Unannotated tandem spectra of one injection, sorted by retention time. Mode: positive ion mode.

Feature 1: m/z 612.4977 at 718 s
<masses>141.1539 279.2285 300.0483 301.1120 313.1162 313.3022 327.1921 330.1989 355.0699 356.0639 357.0685 371.2290 391.3582 400.9763 415.2560 415.8615 417.2426 435.3311 451.2210 544.2637 559.4687 580.2177 582.2625 593.1317 595.4768 596.4814 597.4502 612.4976</masses>
<heights>13 15 18 15 19 28 20 13 31 37 19 43 14 13 81 13 12 16 11 11 24 12 19 11 93 50 15 100</heights>

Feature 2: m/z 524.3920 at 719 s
<masses>97.1040 98.9793 101.0699 104.1021 105.1006 117.0890 124.9953 133.0838 258.1161 268.2913 271.3178 283.1838 298.3459 302.1028 313.1964 313.3100 316.2978 327.1991 328.2242 348.1063 387.1966 419.3664 463.4211 490.4219 506.3665 507.4239 509.4032 522.5928</masses>
<heights>3 4 5 23 3 3 15 4 3 3 4 9 5 3 3 6 3 22 4 3 3 3 3 3 5 23 3 100</heights>

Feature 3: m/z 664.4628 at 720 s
<masses>159.1256 268.1833 284.7161 299.1512 301.1234 315.1378 316.1952 327.0819 334.7289 342.7296 349.2542 372.7686 375.2743 383.1479 407.3018 435.2994 468.1694 468.3311 470.3362 494.3345 495.2758 526.3566 527.3718 587.4180 607.3926 614.2137 649.4014 661.4680</masses>
<heights>31 33 47 33 33 46 33 41 62 33 41 33 70 35 51 39 36 34 33 39 33 93 32 70 100 36 36 85</heights>

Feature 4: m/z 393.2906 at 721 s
<masses>85.9093 112.0514 113.1312 116.0372 121.0298 122.0313 128.8972 149.0255 150.0240 167.0318 235.9345 279.1637 281.1725 296.1297 303.2806 315.0938 326.2539 333.1414 375.1300 377.2336 391.2701 393.2935</masses>
<heights>1 1 2 1 14 3 1 27 4 1 1 1 3 1 1 1 1 1 1 1 2 100</heights>

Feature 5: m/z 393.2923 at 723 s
<masses>50.6019 86.4184 148.3429 149.0171 149.3357 317.6031 393.2897</masses>
<heights>10 8 14 85 6 8 100</heights>

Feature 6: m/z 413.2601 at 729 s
<masses>102.9640 205.9760 301.1418 413.2600</masses>
<heights>3 4 14 100</heights>

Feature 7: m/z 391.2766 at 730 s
<masses>103.0605 109.1175 111.0378 112.0377 120.9411 121.0294 121.1369 122.0441 123.0363 129.0522 148.9211 149.0238 167.0240 344.3118</masses>
<heights>7 9 4 4 3 36 3 4 5 10 4 100 13 9</heights>

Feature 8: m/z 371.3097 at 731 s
<masses>101.0004 101.0523 103.0278 103.1086 111.0386 114.9139 123.1122 129.0771 147.0709 356.1977</masses>
<heights>9 100 20 5 77 9 22 19 8 37</heights>

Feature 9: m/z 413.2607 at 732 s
<masses>248.7669 300.8445 301.1463 303.0578 303.1604 339.6934 377.3337 411.1080 411.3378 413.2628</masses>
<heights>5 2 19 1 6 2 3 2 4 100</heights>

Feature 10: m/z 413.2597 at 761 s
<masses>189.0324 272.2644 300.3674 301.1380 301.8198 302.1367 324.3201 342.1672 410.9969 411.7051 413.2637</masses>
<heights>2 1 1 14 1 7 1 2 2 1 100</heights>

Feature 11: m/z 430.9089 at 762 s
<masses>146.8291 158.9615 294.8323 294.9441 416.1923 429.3099</masses>
<heights>5 100 8 32 11 17</heights>

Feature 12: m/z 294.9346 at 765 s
<masses>117.0628 158.1440 158.9599 160.8366</masses>
<heights>17 9 100 7</heights>

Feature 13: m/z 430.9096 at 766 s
<masses>158.9630 159.1551 160.9681 226.9398 294.9384 295.9610 299.2604 345.7991 362.9225 389.2754</masses>
<heights>100 3 14 8 36 6 9 3 10 13</heights>

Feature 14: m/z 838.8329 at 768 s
<masses>158.9727 294.9374 295.9402 362.9418 430.7206 430.9142 431.9126 432.9164 566.8668 568.9143</masses>
<heights>3 12 4 2 2 100 38 8 3 2</heights>

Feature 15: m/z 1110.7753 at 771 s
<masses>158.9658 294.9387 430.9129 431.9091 566.8842 567.8931 702.8623 703.8692 838.8377 839.8447 840.8295 974.8088</masses>
<heights>6 3 100 7 29 4 25 3 47 6 3 5</heights>

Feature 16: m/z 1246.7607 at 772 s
<masses>158.9610 294.9407 430.9106 431.9297 448.9273 566.8759 702.8625 703.8621 838.8323 839.8427 974.8129 975.8226 1110.8009 1246.7582</masses>
<heights>11 3 100 5 2 3 26 3 20 2 35 4 4 2</heights>

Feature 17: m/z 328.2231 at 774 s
<masses>98.0331 98.0918 99.0990 105.0215 166.0828 274.7124 310.0242 310.2117 328.2246</masses>
<heights>2 52 8 3 9 2 2 7 100</heights>

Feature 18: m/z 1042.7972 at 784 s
<masses>158.9567 301.2250 362.9224 363.3762 363.9317 364.9373 430.7005 430.9199 431.0515 498.8956 499.9201 566.8912 634.8781 636.8552 702.8602 703.9033 704.8693 770.8499 771.8391 772.8737 838.7841 906.8209 908.7995 1042.7886</masses>
<heights>4 2 100 2 8 2 2 20 5 27 4 11 25 2 10 3 3 40 8 2 3 12 4 2</heights>

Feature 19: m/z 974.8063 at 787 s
<masses>158.9644 430.9142 431.9156 432.9224 566.8865 702.8605</masses>
<heights>4 100 20 5 9 14</heights>

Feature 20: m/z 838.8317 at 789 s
<masses>158.9601 430.9099 431.9165 432.9145 566.8881</masses>
<heights>2 100 22 11 9</heights>

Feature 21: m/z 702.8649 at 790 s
<masses>158.9628 294.9370 430.9127 431.9184</masses>
<heights>12 11 100 5</heights>

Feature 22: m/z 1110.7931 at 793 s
<masses>158.9633 294.9362 430.9119 431.9146 566.8848 567.8860 702.8635 703.8790 838.8408 839.8300 974.8139</masses>
<heights>11 5 100 7 32 2 26 3 50 5 5</heights>

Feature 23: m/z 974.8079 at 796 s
<masses>430.9120 431.9182 432.9180 566.8712 702.8504 838.8449 839.8568</masses>
<heights>100 22 6 5 11 2 3</heights>

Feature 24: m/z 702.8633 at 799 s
<masses>158.9638 294.9380 430.9139 431.9142 432.9099</masses>
<heights>15 12 100 10 2</heights>

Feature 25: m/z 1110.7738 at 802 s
<masses>158.9654 430.9131 431.9121 566.8905 567.8995 702.8590 703.8574 838.8383 839.8401 974.8203</masses>
<heights>8 100 4 29 3 24 4 48 6 5</heights>

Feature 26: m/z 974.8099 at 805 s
<masses>158.9688 294.9364 430.9121 431.9167 432.9247 566.8983 702.8644 703.8473 838.8207</masses>
<heights>7 2 100 31 10 4 9 6 3</heights>

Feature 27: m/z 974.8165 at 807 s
<masses>158.9669 430.9140 431.9134 432.9187 566.8992 567.8969 702.8687 703.8439 838.8438</masses>
<heights>2 100 29 15 3 3 11 3 3</heights>

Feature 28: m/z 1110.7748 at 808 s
<masses>158.9640 294.9386 430.9125 431.9178 566.8878 567.8885 702.8571 703.8668 838.8373 839.8412 840.8365 974.8316</masses>
<heights>12 3 100 6 36 3 25 3 48 5 2 5</heights>

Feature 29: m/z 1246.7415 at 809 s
<masses>158.9647 294.9388 430.9131 431.9148 566.8835 702.8651 703.8639 704.8577 838.8420 839.8398 974.8071 975.1221 975.8267 976.8213 1110.7859</masses>
<heights>8 7 100 5 6 28 5 2 22 2 44 2 3 2 5</heights>

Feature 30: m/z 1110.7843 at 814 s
<masses>158.9628 294.9342 430.9105 431.9232 566.8889 567.8877 702.8596 703.8551 838.8391 839.8416 974.8159</masses>
<heights>9 4 100 5 27 2 23 3 45 6 5</heights>

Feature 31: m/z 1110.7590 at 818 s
<masses>158.9611 294.9372 430.9127 431.9137 566.8851 567.8878 702.8669 703.8508 838.8364 839.8369 840.8443 974.8063 975.8235</masses>
<heights>12 4 100 7 24 5 27 3 44 7 2 6 2</heights>

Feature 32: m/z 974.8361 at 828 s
<masses>158.9611 430.9120 431.9184 432.9205 566.8829 702.8600 703.8582</masses>
<heights>7 100 25 10 4 12 3</heights>

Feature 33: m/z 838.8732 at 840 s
<masses>158.9653 430.9105 431.9120 432.9153 566.8863</masses>
<heights>3 100 30 12 5</heights>

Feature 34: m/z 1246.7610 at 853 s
<masses>158.9643 294.9361 430.9138 431.9190 566.8902 702.8697 703.0831 703.8546 838.8368 839.8329 974.8146 975.8093 976.8199 1110.7856 1246.7683</masses>
<heights>11 7 100 7 4 35 3 4 23 3 50 7 3 6 3</heights>

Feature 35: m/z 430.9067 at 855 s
<masses>158.9626 159.9703 179.0120 199.9840 294.9337 362.2397 401.2182 429.3226</masses>
<heights>100 6 5 3 10 13 3 4</heights>

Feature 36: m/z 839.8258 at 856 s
<masses>80.0863 158.9693 159.9583 294.9175 428.4679 428.6693 430.4720 430.9096 431.7129 431.9236 432.9228 434.9045 449.9291 566.8801 567.8963 569.0757 573.2590 799.8679</masses>
<heights>3 15 5 7 4 3 3 100 5 45 36 6 5 6 16 4 7 3</heights>

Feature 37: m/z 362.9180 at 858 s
<masses>90.9895 158.9685 226.9451 309.2777 317.1729 322.1390 328.1276 361.1507</masses>
<heights>52 100 29 22 31 43 16 12</heights>

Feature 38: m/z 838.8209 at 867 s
<masses>158.9762 430.7049 430.9124 431.9136 432.9139 566.8979 567.9005</masses>
<heights>3 2 100 24 14 5 2</heights>

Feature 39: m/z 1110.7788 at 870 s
<masses>158.9661 294.9359 430.9114 431.9165 432.9147 566.8864 567.8836 702.8622 703.8521 838.8309 839.8351 840.8436 974.8118</masses>
<heights>11 5 100 6 3 35 4 30 2 50 8 3 3</heights>

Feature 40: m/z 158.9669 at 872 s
<masses>120.1913 120.3089</masses>
<heights>100 5</heights>

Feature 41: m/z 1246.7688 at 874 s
<masses>158.9641 294.9399 362.9233 430.9126 431.9164 566.8734 702.8613 703.8589 838.8392 839.8288 974.8163 975.8115 976.8062 1110.7875 1246.7552</masses>
<heights>11 8 3 100 5 4 36 5 25 4 48 10 4 8 3</heights>

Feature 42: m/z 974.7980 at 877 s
<masses>158.9666 430.9111 431.9163 432.9100 566.9029 702.8569 703.8707 838.8524</masses>
<heights>7 100 20 7 5 11 3 5</heights>

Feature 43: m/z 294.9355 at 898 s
<masses>158.9624 159.9688 176.9723</masses>
<heights>100 21 11</heights>

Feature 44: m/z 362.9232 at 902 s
<masses>90.9737 105.0275 158.9628 301.1869 302.0244 315.2064 318.9410 319.2672 336.9443 346.0072 361.2097 361.3294</masses>
<heights>40 18 100 36 23 22 15 7 32 33 53 61</heights>

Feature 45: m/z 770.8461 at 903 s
<masses>90.9684 158.9710 287.9715 294.9405 295.9527 312.0426 334.8723 362.9246 363.1091 363.9381 364.9115 367.9612 397.3116 405.2740 411.9464 413.2452 430.9019 442.9624 450.8607 474.9351 499.1166 499.8954 504.3639 566.8693 626.5347 708.8239 722.8853 728.1763</masses>
<heights>9 8 6 39 4 4 4 100 4 6 9 4 5 4 4 4 16 4 5 4 5 6 6 4 5 4 5 4</heights>

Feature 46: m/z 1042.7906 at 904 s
<masses>159.0085 294.9515 345.9780 362.9234 365.7413 449.0392 475.0453 498.9153 563.9908 566.8601 570.9515 589.8611 605.0031 634.8771 656.8799 661.9030 702.8285 770.8612 771.9521 774.7833 774.8990 786.9259 793.8830 868.7960 875.8154 928.9748 959.8698 998.7192</masses>
<heights>49 20 19 78 35 25 17 19 16 26 23 19 28 52 19 17 15 100 21 16 17 14 16 19 18 16 15 21</heights>

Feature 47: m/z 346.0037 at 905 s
<masses>95.0621 97.0698 98.0822 99.0864 99.9468 111.0899 112.1043 113.1167 113.9490 114.9416 116.9810 130.0077 142.9949 143.9767 145.9903 149.9569 150.9885 166.8441 229.9826 258.0316 259.0438 300.0674 300.9789 302.0185 303.0168 323.9249 344.2366 345.9994</masses>
<heights>5 20 11 13 4 18 34 6 9 5 4 4 5 3 2 5 3 3 4 20 7 5 3 100 17 5 7 6</heights>

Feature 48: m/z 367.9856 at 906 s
<masses>109.0720 113.9476 150.9539 239.0132 251.9809 262.9886 264.0165 264.9860 266.0078 280.0172 281.9917 291.2755 296.9643 300.9509 317.2554 322.0149 324.0002 325.0084 350.3007 351.9131</masses>
<heights>3 3 3 3 3 6 2 69 5 16 14 2 3 4 3 3 100 14 3 2</heights>

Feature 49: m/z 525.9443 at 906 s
<masses>104.1080 112.1010 125.0042 132.0024 273.9650 275.9365 279.0075 291.9727 301.9867 324.0233 324.9973 345.9834 346.9792 386.2539 387.9840 389.9731 390.9794 409.9234 420.9518 431.9657 478.9842 481.9630 506.3664 524.3747 525.9395</masses>
<heights>11 2 6 8 2 2 3 5 3 2 3 43 7 2 8 100 18 3 2 2 3 3 5 30 6</heights>

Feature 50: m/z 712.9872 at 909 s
<masses>111.1114 265.0013 273.9690 291.9694 346.0097 354.9285 355.9465 367.9810 389.9771 390.9719 394.9420 458.9429 543.1061 574.4832 575.4854 606.9978 625.0315 626.0057 627.8937 628.8883 629.8744 657.8863 662.8365 668.0348 669.0019 670.0013 671.8978 712.9958</masses>
<heights>9 9 11 11 8 25 8 20 38 18 10 14 10 14 17 17 24 27 13 18 19 11 9 11 100 22 23 45</heights>

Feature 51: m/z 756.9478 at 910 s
<masses>338.7099 369.0021 386.9952 389.9939 405.9212 410.9724 412.9608 413.1239 429.7151 440.9214 441.8871 502.9337 504.0276 539.8791 543.1019 580.8372 597.8275 603.8824 640.9303 666.9830 667.9669 668.9771 710.9427 712.9673 713.9794 719.9144 740.4210 754.9624</masses>
<heights>22 24 48 20 21 34 85 34 20 22 21 26 20 21 19 19 22 23 20 22 26 100 20 97 45 20 20 26</heights>

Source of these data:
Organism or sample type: Homo sapiens
Acquired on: micrOTOF-Q II
Title: Study on the metabolomics and lipidomics approach of cells infected by SARS-CoV-2 virus
